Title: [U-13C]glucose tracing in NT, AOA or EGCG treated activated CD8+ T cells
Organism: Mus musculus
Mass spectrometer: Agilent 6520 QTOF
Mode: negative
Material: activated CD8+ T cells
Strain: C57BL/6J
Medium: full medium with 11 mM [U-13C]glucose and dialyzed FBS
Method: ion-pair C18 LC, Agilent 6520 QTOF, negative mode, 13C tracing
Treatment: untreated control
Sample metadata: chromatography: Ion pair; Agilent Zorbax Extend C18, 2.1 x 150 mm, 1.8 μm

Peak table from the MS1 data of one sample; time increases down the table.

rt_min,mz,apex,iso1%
1.89,242.013,2.2e3,-
1.89,447.135,2.0e3,-
1.89,888.943,1.4e3,-
1.89,327.166,1.2e3,-
1.89,71.014,4.5e3,-
1.89,202.997,2.3e3,-
1.89,421.972,2.1e3,-
1.89,838.946,2.1e3,-
1.89,265.074,1.5e3,-
1.89,788.950,1.5e3,-
1.89,399.979,1.5e3,-
1.89,730.966,1.2e3,-
1.90,202.054,2.9e3,-
1.90,396.979,2.7e3,-
1.90,307.111,1.4e3,-
1.90,343.134,1.3e3,-
1.91,207.011,4.5e3,-
1.91,185.026,2.7e3,-
1.91,147.020,2.3e3,-
1.91,149.025,1.3e3,-
1.91,341.006,1.2e3,-
1.92,239.058,2.4e3,19
1.92,199.008,2.3e3,-
1.92,124.992,1.6e3,-
1.93,307.114,1.3e3,-
1.93,296.988,2.1e3,-
1.94,264.995,1.3e3,-
1.94,194.993,1.3e3,-
1.94,103.038,2.5e3,-
1.95,291.006,1.4e3,-
1.95,273.015,1.4e3,-
1.95,355.014,1.4e3,-
1.96,182.990,2.6e3,-
1.96,268.999,1.2e3,-
1.97,171.011,2.9e3,-
1.97,226.991,2.3e3,-
1.98,343.003,1.6e3,-
1.98,385.006,1.3e3,-
1.98,281.001,1.3e3,-
1.98,383.011,1.3e3,-
1.98,332.096,2.5e3,-
1.98,119.035,2.4e3,-
1.98,291.007,2.1e3,-
1.98,244.998,1.7e3,-
1.98,391.002,1.7e3,-
1.98,254.080,1.6e3,-
1.98,305.012,1.4e3,-
1.98,393.004,1.3e3,-
1.98,319.010,1.2e3,-
1.98,481.008,1.2e3,-
1.99,296.989,3.1e3,-
1.99,114.997,1.5e3,-
1.99,325.006,1.3e3,-
1.99,345.002,1.3e3,-
1.99,469.015,1.3e3,-
1.99,207.003,1.3e3,-
1.99,453.009,1.2e3,-
1.99,264.999,1.5e3,-
1.99,337.013,1.5e3,-
1.99,100.933,1.4e3,-
1.99,381.002,1.4e3,-
1.99,194.996,1.3e3,-
1.99,333.007,1.3e3,-
1.99,375.004,1.3e3,-
1.99,176.039,1.3e3,-
1.99,319.006,1.2e3,-
1.99,193.008,1.2e3,-
2.00,341.003,1.9e3,-
2.00,209.005,1.8e3,-
2.00,455.013,1.4e3,-
2.00,387.015,1.4e3,-
2.00,327.006,1.2e3,-
2.00,345.006,1.2e3,-
2.00,355.011,1.7e3,26
2.00,223.013,1.5e3,-
2.00,321.008,1.3e3,-
2.00,379.004,1.2e3,-
2.00,191.010,1.2e3,-
2.00,367.007,1.2e3,-
2.00,225.001,1.2e3,-
2.00,307.002,1.6e3,-
2.00,405.011,1.5e3,-
2.00,431.009,1.4e3,-
2.00,351.007,1.3e3,-
2.00,395.005,1.2e3,-
2.01,273.014,1.7e3,-
2.01,194.992,1.6e3,-
2.01,262.999,1.4e3,-
2.01,391.008,1.3e3,-
2.01,226.994,2.7e3,-
2.01,276.998,1.7e3,-
2.01,331.004,1.5e3,-
2.01,267.008,1.5e3,-
2.01,269.003,1.5e3,-
2.01,218.993,1.4e3,-
2.01,369.011,1.3e3,-
2.01,303.001,1.3e3,-
2.01,353.008,1.2e3,-
2.02,285.002,1.7e3,-
2.02,437.012,1.4e3,-
